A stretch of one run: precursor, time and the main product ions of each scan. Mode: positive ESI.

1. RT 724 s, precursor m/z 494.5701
m/z RA
494.566 1.000
491.303 0.041
490.884 0.038
470.124 0.041
455.316 0.037
453.310 0.049
449.846 0.044
440.219 0.045
440.002 0.038
436.328 0.072
427.790 0.049
424.897 0.052
383.152 0.066
382.852 0.074
371.973 0.052
365.028 0.053
362.803 0.070
288.926 0.056
259.135 0.045
251.087 0.065
243.281 0.065
242.273 0.073
241.001 0.050
135.115 0.070
90.977 0.097

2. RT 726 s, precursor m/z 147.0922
m/z RA
147.090 0.194
136.102 0.087
135.152 0.044
135.103 1.000
134.096 0.338
133.961 0.104
131.060 0.085
124.033 0.122
124.012 0.112
121.965 0.224
120.145 0.039
111.042 0.087
106.007 0.085
103.951 0.107

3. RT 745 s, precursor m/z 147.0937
m/z RA
147.091 0.301
137.110 0.051
136.133 0.079
136.110 0.145
135.136 0.062
135.104 1.000
134.097 0.309
133.962 0.061
133.089 0.065
131.960 0.061
131.065 0.077
128.944 0.058
124.968 0.072
124.014 0.079
123.965 0.123
120.082 0.083
116.969 0.057
107.063 0.099
105.955 0.062
105.068 0.057
103.955 0.084

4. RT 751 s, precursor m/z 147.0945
m/z RA
145.075 0.062
136.106 0.066
135.104 1.000
134.098 0.152
133.958 0.055
132.083 0.061
131.960 0.053
123.963 0.124
122.965 0.043
122.098 0.065
120.082 0.075
119.072 0.062
118.069 0.064
117.055 0.056
112.957 0.067
106.072 0.061
105.953 0.067
103.954 0.054
90.042 0.077

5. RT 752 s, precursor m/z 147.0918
m/z RA
136.105 0.126
135.104 1.000
134.096 0.587
133.963 0.230
132.072 0.073
131.960 0.130
123.965 0.216
122.095 0.119
121.966 0.206
120.081 0.190
108.082 0.113
105.955 0.091
104.960 0.100
103.954 0.100

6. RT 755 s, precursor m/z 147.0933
m/z RA
147.089 0.134
144.980 0.060
136.995 0.042
136.100 0.084
135.103 1.000
134.969 0.058
134.095 0.174
133.958 0.055
131.961 0.088
125.962 0.055
123.966 0.132
121.962 0.084
120.076 0.068
119.070 0.070
118.060 0.039
103.949 0.055

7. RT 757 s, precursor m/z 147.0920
m/z RA
147.092 0.207
135.180 0.035
135.131 0.058
135.104 1.000
134.096 0.308
133.957 0.159
133.085 0.082
132.077 0.069
131.960 0.072
123.963 0.248
121.981 0.074
121.962 0.130
120.078 0.082
106.062 0.103
105.954 0.285
104.950 0.083
103.955 0.131
93.072 0.067
68.095 0.101

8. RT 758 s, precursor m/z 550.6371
m/z RA
548.606 0.840
547.329 0.605
546.701 0.309
534.218 0.346
504.264 0.481
456.094 0.284
422.047 0.531
412.352 0.519
404.914 0.407
389.796 0.728
381.285 0.593
347.917 0.765
298.346 0.457
296.334 0.593
290.003 0.383
285.173 0.568
282.277 0.704
280.905 0.469
270.977 0.432
270.840 0.457
243.950 0.617
203.912 0.704
200.953 0.543
192.943 0.568
190.925 0.370
158.960 0.358
134.997 1.000
123.119 0.753

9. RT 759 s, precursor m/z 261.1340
m/z RA
261.130 1.000
259.286 0.053
259.184 0.033
259.091 0.039
229.154 0.086
222.185 0.132
220.938 0.040
218.152 0.064
217.145 0.153
208.140 0.057
207.881 0.041
199.129 0.042
195.042 0.050
131.006 0.057

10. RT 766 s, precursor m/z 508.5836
m/z RA
508.581 1.000
506.559 0.080
506.245 0.084
501.256 0.105
442.934 0.135
382.335 0.211
381.296 0.055
373.760 0.078
372.910 0.051
288.916 0.120
287.956 0.126
286.961 0.072
270.840 0.067
270.320 0.078
200.953 0.114
185.888 0.082
184.885 0.086
176.066 0.118

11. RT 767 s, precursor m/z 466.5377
m/z RA
466.534 1.000
464.304 0.049
440.074 0.046
421.172 0.061
407.292 0.095
386.185 0.063
332.864 0.088
321.321 0.074
277.871 0.061
270.314 0.068
243.942 0.077
242.285 0.058
200.953 0.075
195.069 0.089

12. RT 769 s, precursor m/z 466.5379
m/z RA
466.535 1.000
464.317 0.106
464.244 0.088
463.301 0.075
461.957 0.060
403.169 0.115
365.872 0.100
335.283 0.067
331.254 0.140
313.278 0.096
270.980 0.094
265.962 0.073
243.284 0.102
240.748 0.075
240.279 0.088
233.914 0.104
226.945 0.094
216.930 0.113
214.254 0.104
135.002 0.175
115.968 0.069

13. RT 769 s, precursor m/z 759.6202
m/z RA
757.528 0.089
756.561 0.164
755.533 0.172
691.522 0.109
621.860 0.097
620.536 0.115
617.591 0.166
581.519 0.115
577.399 0.117
576.859 0.126
553.988 0.097
545.487 0.101
485.936 0.099
470.858 0.109
422.386 0.125
398.917 0.121
352.831 0.089
271.984 0.093
236.922 0.097
230.929 0.087
226.947 0.239
226.876 0.158
218.919 0.140
185.082 0.128
184.073 1.000
167.972 0.085
158.958 0.107
147.055 0.136

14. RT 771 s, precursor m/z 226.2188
m/z RA
226.217 1.000
210.120 0.058
199.126 0.058
184.950 0.067
182.961 0.116
170.091 0.067
167.137 0.090
158.962 0.072
158.101 0.078
156.987 0.079
145.099 0.078
143.994 0.074
139.984 0.099
118.970 0.072
114.954 0.058
98.066 0.107
96.936 0.049

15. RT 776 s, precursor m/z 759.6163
m/z RA
757.500 0.093
689.535 0.095
629.942 0.086
581.529 0.084
579.544 0.090
577.514 0.118
542.816 0.091
507.263 0.095
504.376 0.097
475.333 0.098
434.228 0.098
414.347 0.112
370.953 0.105
306.917 0.088
305.970 0.095
296.948 0.083
285.937 0.146
270.974 0.090
239.241 0.093
238.887 0.088
226.949 0.114
185.074 0.097
184.074 1.000
182.888 0.098
158.960 0.107
146.980 0.199
135.007 0.088
124.997 0.097

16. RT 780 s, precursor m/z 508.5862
m/z RA
508.581 1.000
494.768 0.063
489.272 0.043
374.919 0.076
367.210 0.063
360.978 0.087
329.825 0.069
308.873 0.082
287.966 0.063
284.297 0.079
270.977 0.079
270.309 0.088
257.265 0.080
256.292 0.066
248.882 0.074
245.820 0.049
244.976 0.062
242.285 0.073
239.235 0.080
226.950 0.096
200.953 0.071
199.096 0.082
158.968 0.060
135.004 0.091
132.042 0.074

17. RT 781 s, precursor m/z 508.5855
m/z RA
508.585 1.000
507.079 0.051
506.586 0.078
506.299 0.048
504.496 0.055
492.495 0.069
491.550 0.057
487.007 0.059
471.372 0.064
467.237 0.055
451.790 0.087
449.796 0.048
430.908 0.067
382.315 0.073
375.200 0.082
366.870 0.121
341.234 0.053
285.799 0.066
284.320 0.055
270.967 0.098
257.263 0.105
256.295 0.103
256.257 0.096
219.102 0.096
200.950 0.074
184.883 0.080

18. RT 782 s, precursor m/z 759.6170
m/z RA
757.568 0.164
674.623 0.142
618.594 0.167
601.517 0.164
577.495 0.180
572.879 0.164
503.384 0.167
486.849 0.161
486.010 0.202
475.356 0.158
437.177 0.145
430.908 0.139
386.909 0.148
378.957 0.148
362.939 0.142
354.894 0.202
291.190 0.156
270.983 0.145
268.969 0.164
243.949 0.161
232.915 0.139
226.949 0.145
218.925 0.142
200.942 0.158
186.075 0.150
184.074 1.000
167.975 0.145
146.980 0.164

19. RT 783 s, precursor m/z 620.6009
m/z RA
618.596 0.187
581.936 0.101
558.059 0.097
558.014 0.313
554.886 0.107
541.019 0.138
540.004 1.000
493.986 0.095
477.987 0.186
475.995 0.094
457.981 0.153
455.987 0.124
424.897 0.101
415.972 0.177
413.974 0.095
393.969 0.237
356.955 0.092
352.039 0.099
351.957 0.174
349.977 0.092
333.951 0.099
289.945 0.095
250.907 0.140
242.856 0.094
167.009 0.089
125.050 0.106
121.098 0.107
105.984 0.097

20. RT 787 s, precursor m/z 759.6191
m/z RA
757.530 0.111
756.559 0.162
729.512 0.115
680.824 0.117
616.586 0.105
615.573 0.131
579.390 0.135
569.440 0.103
556.864 0.142
546.473 0.135
543.332 0.135
477.349 0.113
453.344 0.121
422.939 0.119
389.847 0.138
384.763 0.111
343.234 0.138
327.220 0.103
226.948 0.103
226.121 0.131
221.228 0.127
217.943 0.109
200.953 0.133
185.991 0.113
184.074 1.000
174.958 0.129
123.084 0.135
95.087 0.113

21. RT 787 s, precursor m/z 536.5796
m/z RA
536.577 1.000
534.577 0.082
534.292 0.096
530.114 0.082
501.724 0.082
492.552 0.096
491.338 0.087
489.813 0.112
481.227 0.119
382.841 0.105
371.275 0.139
368.336 0.110
361.239 0.098
352.816 0.155
341.047 0.128
336.916 0.100
295.099 0.087
283.278 0.103
282.269 0.082
281.298 0.142
281.045 0.110
270.316 0.142
265.969 0.116
256.955 0.114
242.840 0.073
226.959 0.155
217.105 0.126
128.957 0.137

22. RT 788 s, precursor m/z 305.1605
m/z RA
305.158 1.000
303.191 0.062
303.118 0.058
265.206 0.060
219.084 0.083
144.893 0.055

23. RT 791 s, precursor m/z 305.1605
m/z RA
305.157 1.000
303.229 0.100
303.199 0.100
303.157 0.046
237.149 0.100
185.885 0.098

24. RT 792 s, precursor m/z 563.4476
m/z RA
563.442 1.000
560.515 0.085
557.884 0.060
537.292 0.126
498.902 0.070
430.913 0.069
407.867 0.085
379.837 0.072
370.356 0.096
364.880 0.070
362.932 0.061
327.307 0.078
318.993 0.056
313.324 0.063
309.255 0.074
283.881 0.081
270.978 0.072
247.011 0.056
226.953 0.087
220.938 0.083
219.208 0.072
200.948 0.069
195.097 0.280
184.896 0.070
184.004 0.067
173.076 0.094
158.965 0.114
149.127 0.087

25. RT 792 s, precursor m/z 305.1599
m/z RA
305.157 1.000
303.243 0.058
303.188 0.077
303.135 0.067
290.169 0.073
252.869 0.069
239.962 0.052
239.925 0.038
237.060 0.058
218.187 0.070
142.071 0.077

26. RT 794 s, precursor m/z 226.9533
m/z RA
225.137 1.000
211.116 0.495
210.117 0.448
199.112 0.505
196.058 0.381
182.910 0.371
181.100 0.638
175.905 0.305
161.986 0.210
158.966 0.686
153.957 0.467
143.960 0.629
142.976 0.486
142.936 0.543
141.979 0.352
140.991 0.486
137.959 0.552
128.964 0.543
114.961 0.352
111.116 0.495
111.078 0.448

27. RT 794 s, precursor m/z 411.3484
m/z RA
411.344 1.000
392.981 0.068
366.257 0.061
365.077 0.075
297.102 0.070
290.990 0.084
289.790 0.077
278.292 0.073
266.271 0.079
261.966 0.066
242.286 0.086
227.966 0.106
216.922 0.079
194.189 0.081
184.891 0.120
158.958 0.107
134.997 0.082

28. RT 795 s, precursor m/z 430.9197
m/z RA
429.313 0.124
429.253 0.053
428.367 0.055
403.030 0.096
366.219 0.110
362.937 0.158
345.923 0.096
304.975 0.080
296.944 0.121
296.900 0.114
257.064 0.126
256.069 0.071
243.939 0.092
227.948 0.082
226.951 1.000
189.156 0.064
186.920 0.064
184.892 0.110
182.913 0.121
158.962 0.103

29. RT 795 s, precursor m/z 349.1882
m/z RA
349.184 1.000
347.339 0.109
307.256 0.103
281.896 0.116
264.277 0.078
247.083 0.123
232.052 0.109
231.083 0.123
216.919 0.143
215.099 0.127
214.971 0.170
185.880 0.083
184.083 0.085

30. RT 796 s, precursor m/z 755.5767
m/z RA
755.568 0.159
754.071 0.164
753.570 0.219
752.571 0.286
751.532 0.167
684.605 0.147
669.938 0.179
621.876 0.149
621.414 0.122
617.565 0.149
589.537 0.194
532.894 0.132
482.358 0.129
445.257 0.119
429.278 0.134
420.874 0.124
374.260 0.119
316.141 0.147
238.905 0.172
226.953 0.154
217.109 0.119
200.954 0.142
184.073 1.000
176.991 0.119
164.005 0.279
135.000 0.129
122.082 0.137
120.962 0.142

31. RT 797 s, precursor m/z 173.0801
m/z RA
173.077 1.000
165.011 0.047
160.094 0.133
159.093 0.101
158.098 0.123
149.075 0.092
148.973 0.088
135.111 0.080

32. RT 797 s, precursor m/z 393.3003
m/z RA
393.297 1.000
391.322 0.072
391.267 0.068
391.145 0.072
360.226 0.083
350.163 0.095
350.033 0.116
334.209 0.101
327.004 0.076
242.072 0.068
226.954 0.078
184.070 0.132
167.034 0.107
150.036 0.107
149.023 0.217
135.115 0.070
129.987 0.076

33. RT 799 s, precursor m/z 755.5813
m/z RA
753.621 0.145
753.571 0.237
753.131 0.147
752.558 0.249
752.542 0.155
633.468 0.142
617.793 0.188
570.533 0.135
323.917 0.135
316.913 0.172
305.183 0.130
302.941 0.140
296.910 0.155
271.977 0.133
265.057 0.138
244.975 0.162
200.951 0.167
190.021 0.164
187.146 0.174
184.073 1.000
175.027 0.135
159.971 0.145
158.975 0.152
146.990 0.159
145.993 0.128
137.126 0.128
137.098 0.147
125.000 0.130

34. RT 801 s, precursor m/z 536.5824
m/z RA
536.576 1.000
533.850 0.034
533.372 0.044
520.530 0.045
493.559 0.060
492.547 0.044
477.084 0.044
468.990 0.045
422.280 0.054
408.908 0.041
396.428 0.056
381.891 0.033
340.364 0.049
324.863 0.055
299.863 0.042
286.307 0.033
285.832 0.031
285.301 0.055
284.844 0.062
284.294 0.114
282.284 0.056
265.966 0.063
244.975 0.058
233.954 0.050
184.899 0.059
173.081 0.070
158.963 0.071
137.010 0.070

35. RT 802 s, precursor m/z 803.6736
m/z RA
801.679 0.135
800.576 0.103
771.919 0.139
767.993 0.101
669.041 0.103
668.892 0.124
647.439 0.101
600.849 0.109
523.600 0.111
498.902 0.101
494.807 0.111
475.351 0.105
450.281 0.151
416.968 0.109
379.910 0.101
333.020 0.101
331.997 0.107
328.824 0.105
310.932 0.107
301.212 0.120
270.977 0.115
265.960 0.109
252.281 0.101
200.950 0.101
184.071 1.000
158.971 0.124
136.012 0.111
135.002 0.126

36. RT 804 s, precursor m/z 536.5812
m/z RA
536.577 1.000
534.393 0.049
533.377 0.057
472.900 0.044
470.923 0.047
467.905 0.044
447.894 0.049
437.194 0.062
429.282 0.056
420.879 0.076
362.932 0.048
340.360 0.055
336.919 0.049
312.322 0.061
284.341 0.065
284.293 0.114
270.319 0.067
265.964 0.112
264.934 0.129
226.960 0.054
216.928 0.057
208.910 0.069
199.984 0.047
190.931 0.057
135.005 0.070
123.117 0.053
117.122 0.056
107.966 0.064

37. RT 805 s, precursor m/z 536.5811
m/z RA
536.575 1.000
534.577 0.032
492.547 0.067
472.807 0.047
453.789 0.048
446.821 0.036
438.476 0.041
368.374 0.050
356.853 0.050
354.372 0.050
340.354 0.056
334.984 0.055
326.339 0.045
319.803 0.032
300.101 0.038
297.833 0.038
284.740 0.035
284.296 0.200
282.277 0.047
281.308 0.055
271.322 0.061
270.322 0.053
242.843 0.033
226.952 0.114
201.950 0.027
200.946 0.034
184.887 0.051
135.002 0.073

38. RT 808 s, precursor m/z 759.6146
m/z RA
759.606 0.874
757.814 0.135
757.574 0.176
756.556 0.139
701.375 0.117
689.634 0.124
620.859 0.137
579.520 0.150
503.363 0.126
488.884 0.191
472.899 0.228
454.379 0.143
394.889 0.147
379.918 0.121
366.897 0.117
363.938 0.128
352.917 0.121
341.897 0.128
336.940 0.128
310.912 0.124
243.943 0.119
226.949 0.252
216.919 0.180
185.080 0.236
184.074 1.000
182.076 0.137
167.176 0.119
124.997 0.119

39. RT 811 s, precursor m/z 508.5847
m/z RA
508.581 1.000
506.541 0.102
491.515 0.050
459.189 0.033
439.193 0.043
421.238 0.087
392.886 0.075
373.068 0.054
372.207 0.049
369.892 0.067
336.940 0.053
335.899 0.039
307.947 0.066
306.882 0.050
271.325 0.060
270.974 0.040
270.319 0.047
256.302 0.059
256.257 0.043
233.787 0.135
226.951 0.053
221.919 0.049
218.908 0.051
216.919 0.033
200.950 0.073
158.960 0.060
135.002 0.049

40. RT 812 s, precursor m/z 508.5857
m/z RA
508.581 1.000
506.567 0.060
506.380 0.051
506.066 0.040
504.939 0.044
464.977 0.035
439.882 0.039
408.462 0.055
395.819 0.036
372.023 0.045
367.282 0.052
357.907 0.064
354.822 0.042
352.898 0.045
343.890 0.040
306.896 0.047
302.917 0.045
270.316 0.093
260.926 0.055
256.308 0.047
243.933 0.044
227.062 0.051
226.950 0.049
218.928 0.047
207.947 0.056
184.893 0.057
159.966 0.046
134.997 0.058

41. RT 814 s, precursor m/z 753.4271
m/z RA
753.426 0.126
751.522 0.093
751.464 0.048
750.539 0.054
727.476 0.055
711.534 0.053
711.356 0.061
710.997 0.048
693.428 0.062
691.537 0.051
688.451 0.072
687.437 0.141
686.437 0.321
685.434 1.000
684.287 0.057
597.347 0.049
596.455 0.065
502.848 0.049
420.874 0.053
389.847 0.077
362.913 0.049
259.927 0.058
226.949 0.103
164.011 0.052
146.983 0.050
135.115 0.057
125.135 0.057
111.116 0.055

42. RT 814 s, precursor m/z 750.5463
m/z RA
750.540 0.459
748.534 0.096
747.525 0.103
746.598 0.133
725.834 0.102
714.007 0.105
710.387 0.154
709.519 0.160
708.264 0.109
686.914 0.103
686.436 0.491
686.369 0.132
685.435 1.000
663.426 0.103
638.829 0.115
618.565 0.094
617.538 0.111
617.500 0.224
614.799 0.139
611.541 0.165
609.534 0.113
601.923 0.156
588.542 0.096
587.531 0.135
531.783 0.105
270.977 0.103
145.997 0.137
120.967 0.118

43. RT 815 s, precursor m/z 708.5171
m/z RA
708.510 1.000
704.403 0.086
665.458 0.148
664.461 0.272
663.452 1.000
651.567 0.092
646.493 0.095
642.576 0.094
609.390 0.126
607.387 0.284
603.423 0.084
564.573 0.095
553.332 0.100
552.341 0.342
551.325 0.856
506.828 0.084
505.847 0.166
496.267 0.165
495.267 0.695
440.198 0.202
439.211 0.245
414.323 0.084
408.948 0.086
384.144 0.100
383.133 0.097
184.072 0.095
174.004 0.105
129.988 0.089

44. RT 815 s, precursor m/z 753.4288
m/z RA
753.418 0.167
750.543 0.074
738.684 0.061
709.393 0.060
687.437 0.070
686.611 0.061
686.436 0.412
685.436 1.000
622.933 0.053
618.500 0.053
617.867 0.137
589.547 0.090
587.548 0.067
556.854 0.055
537.318 0.063
508.980 0.071
453.357 0.054
412.857 0.072
410.894 0.061
362.936 0.099
342.858 0.059
301.212 0.060
285.073 0.073
270.977 0.061
249.152 0.057
206.046 0.064
164.009 0.123
120.967 0.062

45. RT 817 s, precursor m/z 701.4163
m/z RA
701.408 1.000
699.574 0.233
698.932 0.126
697.559 0.142
663.459 0.182
652.838 0.169
633.173 0.134
617.106 0.153
588.745 0.131
577.504 0.134
566.863 0.129
564.451 0.129
561.522 0.190
525.350 0.129
464.373 0.158
435.174 0.139
430.912 0.335
362.931 0.182
325.897 0.153
253.160 0.153
243.938 0.123
233.014 0.134
227.957 0.153
216.933 0.139
184.088 0.150
158.961 0.153
150.121 0.139
135.004 0.182

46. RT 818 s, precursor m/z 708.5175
m/z RA
708.511 0.945
706.399 0.067
687.446 0.084
665.459 0.073
664.457 0.387
663.452 0.528
608.380 0.065
607.391 0.311
552.338 0.244
551.327 0.306
497.272 0.193
496.270 0.341
495.265 1.000
447.899 0.063
441.219 0.071
440.198 0.126
439.273 0.075
439.201 0.255
383.143 0.068
371.160 0.072
362.921 0.072
264.928 0.065
252.230 0.084
244.979 0.066
243.930 0.081
226.954 0.067
218.914 0.066
121.098 0.080

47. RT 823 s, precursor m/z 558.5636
m/z RA
558.559 1.000
556.888 0.078
556.541 0.117
555.546 0.085
555.424 0.077
513.387 0.107
491.900 0.095
435.108 0.090
420.871 0.077
395.293 0.083
374.904 0.117
369.353 0.163
356.005 0.090
354.891 0.088
347.043 0.082
320.288 0.095
294.940 0.095
286.911 0.095
284.904 0.110
270.971 0.077
255.939 0.112
226.955 0.210
218.915 0.095
217.080 0.085
200.955 0.198
195.056 0.093
158.965 0.078
135.003 0.103

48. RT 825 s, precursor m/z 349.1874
m/z RA
349.183 1.000
347.165 0.066
288.085 0.038
244.811 0.156
202.896 0.083
168.982 0.060
115.955 0.067
106.954 0.057

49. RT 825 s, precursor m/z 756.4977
m/z RA
756.498 1.000
754.567 0.213
754.453 0.126
713.014 0.126
712.547 0.133
686.457 0.180
610.819 0.133
598.843 0.150
598.405 0.133
567.439 0.150
551.515 0.122
503.378 0.135
502.131 0.119
497.868 0.122
474.298 0.122
472.281 0.147
423.321 0.171
359.046 0.135
328.919 0.173
282.954 0.119
260.943 0.135
239.885 0.143
226.955 0.245
200.948 0.133
191.067 0.154
184.074 0.308
158.958 0.129
150.124 0.222

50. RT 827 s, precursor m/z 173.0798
m/z RA
173.078 1.000
160.098 0.066
159.096 0.106
158.098 0.086
148.973 0.068
130.967 0.091
121.963 0.083

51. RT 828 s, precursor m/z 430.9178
m/z RA
429.323 0.086
429.286 0.075
428.762 0.035
427.988 0.097
389.015 0.036
388.987 0.076
388.351 0.057
316.874 0.132
294.983 0.060
259.088 0.071
227.744 0.038
226.951 1.000
216.937 0.081
184.886 0.049
184.072 0.100
158.968 0.202

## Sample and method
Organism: Fusobacterium nucleatum
Instrument: maXis
Sample: material: biofilm extract
Project: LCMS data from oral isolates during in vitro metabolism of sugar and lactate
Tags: oral bacteria
